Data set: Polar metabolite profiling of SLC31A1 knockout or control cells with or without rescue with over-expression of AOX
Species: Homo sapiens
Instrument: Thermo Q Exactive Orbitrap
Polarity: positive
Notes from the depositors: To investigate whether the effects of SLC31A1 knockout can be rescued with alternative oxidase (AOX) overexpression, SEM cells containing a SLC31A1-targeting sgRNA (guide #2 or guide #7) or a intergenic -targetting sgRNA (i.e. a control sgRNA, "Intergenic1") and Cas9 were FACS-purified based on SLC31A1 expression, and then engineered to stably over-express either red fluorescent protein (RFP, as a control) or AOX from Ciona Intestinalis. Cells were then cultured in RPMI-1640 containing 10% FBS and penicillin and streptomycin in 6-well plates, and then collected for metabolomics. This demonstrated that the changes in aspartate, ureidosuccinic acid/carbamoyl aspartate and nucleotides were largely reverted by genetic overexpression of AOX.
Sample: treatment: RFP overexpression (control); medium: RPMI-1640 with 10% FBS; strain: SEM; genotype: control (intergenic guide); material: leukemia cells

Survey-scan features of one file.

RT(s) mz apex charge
21 130.159 7.9e5 -
89 838.550 1.0e6 1
89 836.535 8.5e5 1
89 812.539 6.8e5 1
91 904.586 3.9e6 1
91 790.555 2.4e6 1
91 902.389 2.2e6 1
91 627.531 1.2e6 1
91 902.570 1.1e6 1
91 885.361 1.0e6 1
91 674.280 7.7e5 1
91 788.539 7.5e5 1
91 762.520 7.3e5 1
91 887.558 6.8e5 1
91 869.365 6.7e5 1
91 840.565 6.3e5 1
91 918.367 6.2e5 1
91 814.554 5.1e5 1
91 886.395 4.3e5 1
91 880.583 4.2e5 1
92 750.533 1.3e6 1
92 680.473 7.0e5 1
92 663.451 6.7e5 1
92 748.518 6.5e5 1
92 538.520 5.7e5 1
92 654.329 5.6e5 1
94 832.581 4.1e6 1
94 768.545 3.8e6 1
94 391.283 3.6e6 1
94 766.530 2.2e6 1
94 724.523 2.2e6 1
94 752.550 2.1e6 1
94 87.399 1.2e6 1
94 858.592 1.2e6 1
94 474.008 1.2e6 1
94 856.576 1.2e6 1
94 830.565 1.1e6 1
94 740.519 8.1e5 1
94 700.566 5.7e5 -
94 778.567 5.0e5 1
